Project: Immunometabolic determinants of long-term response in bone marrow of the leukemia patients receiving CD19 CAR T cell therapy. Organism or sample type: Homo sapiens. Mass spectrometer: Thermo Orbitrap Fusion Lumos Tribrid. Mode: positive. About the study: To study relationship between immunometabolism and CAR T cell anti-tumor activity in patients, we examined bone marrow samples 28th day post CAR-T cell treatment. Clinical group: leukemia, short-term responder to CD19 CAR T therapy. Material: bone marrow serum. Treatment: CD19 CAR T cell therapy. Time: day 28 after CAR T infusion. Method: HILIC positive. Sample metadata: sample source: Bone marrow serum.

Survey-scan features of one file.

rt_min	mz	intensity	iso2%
4.60	354.337	1.7e5	-
4.61	81.045	7.1e5	-
4.61	122.071	6.5e5	-
4.61	262.144	4.7e5	-
4.61	305.269	3.5e5	-
4.61	198.149	1.8e5	-
4.62	294.134	1.2e6	-
4.62	108.056	1.1e6	-
4.62	445.177	7.0e5	-
4.62	264.143	3.3e5	-
4.62	210.009	1.8e5	-
4.62	220.060	1.7e5	-
4.63	97.076	9.3e5	-
4.63	178.287	8.0e5	-
4.63	352.321	4.8e5	-
4.63	287.110	1.8e5	-
4.64	319.284	3.0e5	-
4.64	268.998	2.5e5	-
4.65	264.146	3.0e5	-
4.65	168.983	2.1e5	-
4.65	267.142	2.0e5	-
4.65	81.070	1.9e5	-
4.65	130.065	1.7e5	-
4.66	112.051	1.4e6	-
4.66	258.109	6.4e5	-
4.66	170.118	2.4e5	-
4.66	106.040	2.3e5	-
4.66	332.149	1.9e5	-
4.67	125.071	1.8e6	-
4.67	578.254	4.0e5	-
4.67	322.295	3.0e5	-
4.67	97.065	2.7e5	-
4.67	575.256	2.3e5	-
4.67	537.191	1.8e5	-
4.68	102.128	9.6e5	-
4.68	81.045	8.9e5	-
4.68	130.159	7.7e5	-
4.68	74.060	7.5e5	-
4.68	147.055	3.8e5	-
4.68	395.206	2.5e5	-
4.68	583.255	2.4e5	-
4.69	271.014	2.5e5	-
4.69	606.285	1.7e5	-
4.69	261.160	3.1e5	-
4.70	108.056	1.5e6	-
4.70	165.113	5.1e5	-
4.70	253.105	4.9e5	-
4.70	234.043	4.8e5	-
4.70	228.020	4.7e5	-
4.70	113.046	3.8e5	-
4.70	118.032	2.0e5	-
4.70	222.149	1.8e5	-
4.71	288.254	1.6e6	-
4.71	146.980	7.7e5	-
4.71	244.191	6.8e5	-
4.71	484.254	5.2e5	-
4.71	123.080	3.8e5	-
4.71	222.113	3.4e5	-
4.71	205.134	3.3e5	-
4.71	496.374	3.2e5	-
4.71	276.196	2.8e5	-
4.71	109.101	2.6e5	-
4.71	250.025	2.2e5	-
4.71	283.079	1.9e5	-
4.71	160.060	1.9e5	-
4.71	152.071	1.8e5	-
4.71	109.065	1.8e5	-
4.72	228.196	1.1e6	-
4.72	226.180	1.0e6	-
4.72	663.453	4.0e5	-
4.72	358.295	3.2e5	-
4.72	95.086	2.7e5	-
4.72	295.137	2.4e5	-
4.72	277.155	1.9e5	-
4.73	258.206	3.1e5	-
4.73	152.047	2.8e5	-
4.73	292.118	2.6e5	-
4.73	172.133	2.5e5	-
4.73	212.164	2.4e5	-
4.73	550.628	2.2e5	-
4.73	502.328	2.1e5	-
4.74	102.128	1.4e6	-
4.74	178.289	9.1e5	-
4.74	328.110	3.3e5	-
4.74	289.257	3.2e5	-
4.74	650.438	2.8e5	-
4.74	438.298	1.9e5	-
4.74	478.197	1.7e5	-
4.75	162.066	1.1e6	-
4.75	139.123	9.5e5	-
4.75	148.097	3.9e5	-
4.75	264.176	3.3e5	-
4.75	394.353	2.0e5	-
4.75	270.243	2.0e5	-
4.75	496.419	2.0e5	-
4.75	337.143	1.7e5	-
4.76	125.071	2.0e6	-
4.76	137.071	1.1e6	-
4.76	120.081	6.5e5	-
4.76	300.134	3.7e5	-
